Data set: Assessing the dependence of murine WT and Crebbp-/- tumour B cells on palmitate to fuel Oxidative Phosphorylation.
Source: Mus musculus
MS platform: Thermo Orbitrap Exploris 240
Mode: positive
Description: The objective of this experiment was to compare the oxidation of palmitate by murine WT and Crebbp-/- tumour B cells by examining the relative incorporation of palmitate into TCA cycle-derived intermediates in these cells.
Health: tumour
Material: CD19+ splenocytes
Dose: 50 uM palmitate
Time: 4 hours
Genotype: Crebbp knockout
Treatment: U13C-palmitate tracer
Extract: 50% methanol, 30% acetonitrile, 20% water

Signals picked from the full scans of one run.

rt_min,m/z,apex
9.97,100.076,5.6e6
10.02,104.071,2.9e6
10.13,104.071,3.0e6
10.13,214.091,2.2e6
10.51,194.118,1.3e6
10.59,100.076,5.5e6
10.61,104.071,3.0e6
10.78,202.078,1.4e6
10.83,194.118,1.5e6
10.86,100.076,5.5e6
10.97,104.071,3.4e6
11.01,100.076,5.7e6
11.10,234.077,2.5e6
11.20,214.091,1.8e6
11.20,194.118,1.3e6
11.34,234.077,2.5e6
11.37,212.095,4.4e7
11.37,214.091,2.1e6
11.37,194.118,1.5e6
11.44,104.071,2.8e6
11.47,202.078,1.4e6
11.50,104.071,2.8e6
11.55,171.113,2.9e6
11.58,112.087,1.7e6
11.60,234.077,2.9e6
11.71,100.076,5.5e6
11.71,234.077,2.9e6
11.73,104.071,3.0e6
11.77,214.091,1.7e6
11.84,214.091,1.9e6
11.86,194.118,1.3e6
11.89,104.071,2.9e6
11.92,234.077,3.1e6
11.98,234.077,3.2e6
12.08,104.071,2.9e6
12.08,194.118,1.2e6
12.10,234.077,3.3e6
12.10,202.078,1.4e6
12.18,214.091,1.8e6
12.18,194.118,1.3e6
12.23,100.076,5.8e6
12.37,212.095,4.6e7
12.37,214.091,2.0e6
12.37,194.118,1.4e6
12.57,175.119,5.6e7
12.57,386.207,4.4e6
12.57,194.118,1.3e6
12.60,202.078,1.4e6
12.63,100.076,5.9e6
12.66,214.091,1.9e6
12.66,194.118,1.2e6
12.69,100.076,5.9e6
12.73,234.077,2.5e6
12.76,104.071,2.3e6
12.79,234.077,2.9e6
12.82,100.076,5.7e6
12.86,104.071,2.3e6
12.87,171.113,2.3e6
12.89,100.076,6.0e6
12.90,194.118,1.2e6
12.94,234.077,3.1e6
12.98,104.071,2.4e6
12.98,202.078,1.3e6
13.00,234.077,3.4e6
13.00,112.087,1.4e6
13.19,104.071,2.4e6
13.28,171.113,2.3e6
13.29,100.076,6.3e6
13.29,214.091,1.8e6
13.29,194.118,1.3e6
13.33,234.077,3.6e6
13.33,104.071,2.3e6
13.36,202.078,1.3e6
13.39,100.076,6.0e6
13.49,202.078,1.3e6
13.51,100.076,5.9e6
13.59,104.071,2.1e6
13.59,214.091,1.7e6
13.62,100.076,6.0e6
13.67,214.091,1.8e6
13.68,234.077,3.6e6
13.68,104.071,2.2e6
13.80,202.078,1.3e6
13.81,234.077,3.6e6
13.94,212.095,4.4e7
13.94,171.113,2.6e6
13.94,214.091,2.0e6
13.94,112.087,1.4e6
13.94,194.118,1.3e6
13.99,100.076,6.2e6
14.02,234.077,3.6e6
14.14,234.077,3.7e6
14.14,104.071,1.9e6
14.15,214.091,1.8e6
14.15,112.087,1.3e6
14.18,194.118,1.2e6
14.28,100.076,5.9e6
14.40,234.077,3.7e6
14.45,112.087,1.3e6
14.46,212.095,3.7e7
14.46,214.091,1.7e6
14.48,202.078,1.3e6
14.51,100.076,6.3e6
14.59,214.091,1.6e6
14.59,112.087,1.3e6
14.61,234.077,4.1e6
14.69,100.076,6.2e6
14.75,234.077,3.9e6
14.75,214.091,1.5e6
14.79,112.087,1.3e6
14.85,128.954,1.4e6
14.89,112.087,1.2e6
14.92,234.918,2.4e6
14.95,128.954,2.9e6
14.96,171.113,1.7e6
14.98,202.078,1.3e6
15.06,100.076,6.6e6
15.13,128.954,7.0e7
15.15,380.901,3.5e6
15.15,202.078,1.7e6
15.16,234.918,5.6e7
15.16,340.882,1.7e7
15.16,318.900,1.2e7
15.16,464.883,3.7e6
15.16,548.865,3.5e6
15.16,716.830,2.9e6
15.16,508.847,2.3e6
15.16,592.829,1.9e6
15.16,552.811,1.8e6
15.16,694.848,1.7e6
15.16,610.866,1.6e6
15.16,530.829,1.5e6
15.18,128.954,7.5e7
15.18,274.910,3.7e7
15.18,168.946,3.1e7
15.18,380.875,7.7e6
15.18,402.883,7.4e6
15.18,424.865,5.8e6
15.18,446.847,5.5e6
15.18,526.884,4.9e6
15.18,486.865,4.7e6
15.18,296.918,4.6e6
15.18,252.928,3.5e6
15.18,632.848,3.3e6
15.18,570.847,3.2e6
15.18,208.939,3.1e6
15.18,486.839,2.2e6
15.18,800.813,2.1e6
15.18,358.893,1.6e6
15.18,676.812,1.5e6
15.19,654.830,2.4e6
15.19,738.812,1.3e6
15.21,234.077,3.3e6
15.32,100.076,6.4e6
15.35,100.076,6.5e6
15.42,100.076,6.6e6
15.46,144.927,1.6e6
15.50,94.930,1.8e6
15.52,100.076,6.6e6
15.55,160.901,3.1e6
15.57,176.875,3.0e6
15.57,94.930,2.7e6
15.63,250.051,4.5e6
15.66,202.078,1.3e6
15.67,112.087,1.5e6
15.67,194.118,1.2e6
15.67,95.061,1.2e6
15.77,214.091,1.3e6
15.90,202.078,1.3e6
15.94,234.077,2.5e6
16.02,112.087,1.3e6
16.07,234.077,3.2e6
16.07,214.091,1.6e6
16.09,100.076,6.7e6
16.14,234.077,3.4e6
16.22,171.113,2.0e6
16.23,104.071,1.4e6
16.25,234.077,3.8e6
16.27,202.078,1.3e6
16.28,100.076,6.8e6
16.30,212.095,3.7e7
16.30,214.091,1.8e6
16.36,234.077,4.2e6
16.38,214.091,1.9e6
16.38,202.078,1.3e6
16.45,212.095,4.0e7
16.48,234.077,4.4e6
16.51,171.113,2.1e6
16.58,202.078,1.4e6
16.60,214.091,1.9e6
16.66,104.071,1.5e6
16.74,214.091,2.0e6
16.88,214.091,2.1e6
16.89,100.076,7.1e6
16.89,202.078,1.4e6
17.01,100.076,7.1e6
17.01,214.091,2.2e6
17.22,234.077,4.5e6
17.22,104.071,1.5e6
17.22,194.085,1.3e6
